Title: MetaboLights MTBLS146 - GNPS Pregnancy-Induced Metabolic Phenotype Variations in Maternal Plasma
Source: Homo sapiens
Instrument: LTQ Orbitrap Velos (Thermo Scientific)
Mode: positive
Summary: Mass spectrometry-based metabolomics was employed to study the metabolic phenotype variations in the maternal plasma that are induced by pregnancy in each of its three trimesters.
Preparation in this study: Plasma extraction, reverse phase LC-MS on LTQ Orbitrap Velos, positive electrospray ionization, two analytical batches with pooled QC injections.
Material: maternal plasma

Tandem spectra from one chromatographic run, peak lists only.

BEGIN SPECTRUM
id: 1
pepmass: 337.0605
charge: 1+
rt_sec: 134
# m/e,Abundance %
132.053,7
138.118,7
146.093,4
160.067,3
175.104,21
178.037,3
203.097,100
204.040,70
217.109,65
221.117,13
233.131,20
235.135,4
247.143,93
275.146,6
277.129,3
279.150,62
291.155,14
293.193,11
END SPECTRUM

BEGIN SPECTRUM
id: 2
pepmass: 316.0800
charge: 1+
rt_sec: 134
# m/e,Abundance %
136.173,16
138.161,32
154.119,23
156.128,17
163.157,9
181.187,12
183.070,13
195.113,18
207.108,8
211.100,30
213.129,9
225.145,15
239.140,100
253.173,34
255.187,10
256.188,35
258.124,22
271.126,32
END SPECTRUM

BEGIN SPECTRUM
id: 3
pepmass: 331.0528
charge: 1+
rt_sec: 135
# m/e,Abundance %
225.078,12
269.100,26
271.162,3
287.129,100
END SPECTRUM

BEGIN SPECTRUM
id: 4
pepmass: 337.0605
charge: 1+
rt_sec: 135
# m/e,Abundance %
132.040,8
138.081,7
146.030,4
160.098,4
175.120,23
178.058,5
203.100,100
204.044,70
217.105,69
221.093,12
233.097,24
235.113,4
247.135,94
275.112,6
279.151,66
291.136,16
293.174,13
319.115,3
END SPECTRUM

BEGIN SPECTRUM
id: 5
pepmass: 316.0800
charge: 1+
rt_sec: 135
# m/e,Abundance %
136.175,17
138.148,32
154.097,25
156.139,16
163.184,10
183.081,15
195.109,20
207.115,9
211.146,30
213.164,9
225.150,15
239.147,100
240.122,8
253.172,34
255.217,11
256.201,38
258.139,26
271.160,35
END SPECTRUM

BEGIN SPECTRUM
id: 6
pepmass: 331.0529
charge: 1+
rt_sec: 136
# m/e,Abundance %
225.059,12
269.104,27
271.052,4
287.106,100
END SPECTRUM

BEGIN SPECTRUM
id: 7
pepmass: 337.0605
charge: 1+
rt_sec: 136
# m/e,Abundance %
132.036,7
138.078,6
146.012,4
160.073,3
175.060,23
178.024,4
203.097,100
204.008,72
217.065,65
221.067,13
233.068,22
235.176,3
247.087,94
275.119,7
277.149,3
279.107,63
291.118,17
293.127,13
END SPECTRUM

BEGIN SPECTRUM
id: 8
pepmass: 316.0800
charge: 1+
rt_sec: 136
# m/e,Abundance %
136.175,18
138.175,31
154.112,22
156.144,16
163.167,8
181.185,12
183.087,12
195.095,18
207.122,8
211.118,27
225.130,16
239.121,100
240.117,8
253.181,34
255.172,9
256.187,37
258.166,21
271.134,34
END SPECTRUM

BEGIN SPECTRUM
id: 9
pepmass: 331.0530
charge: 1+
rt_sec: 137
# m/e,Abundance %
225.088,12
269.100,28
271.112,4
287.132,100
287.785,4
END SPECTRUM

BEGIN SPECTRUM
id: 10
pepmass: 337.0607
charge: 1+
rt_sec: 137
# m/e,Abundance %
132.072,7
138.134,7
146.060,4
160.141,3
175.093,23
178.049,4
203.110,100
204.039,67
217.092,61
221.125,12
233.110,20
235.098,3
247.152,94
275.148,8
279.150,61
291.145,16
293.163,12
319.164,3
END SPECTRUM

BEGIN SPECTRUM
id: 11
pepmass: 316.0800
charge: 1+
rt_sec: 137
# m/e,Abundance %
138.185,32
154.165,23
156.136,17
168.146,8
183.078,15
195.129,19
199.134,5
207.145,9
211.126,30
213.182,8
225.165,17
239.173,100
240.181,7
253.204,34
255.227,9
258.146,28
271.188,35
297.176,4
END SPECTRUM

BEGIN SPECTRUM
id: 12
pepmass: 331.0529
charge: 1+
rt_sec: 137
# m/e,Abundance %
225.087,15
269.116,25
271.112,2
287.133,100
END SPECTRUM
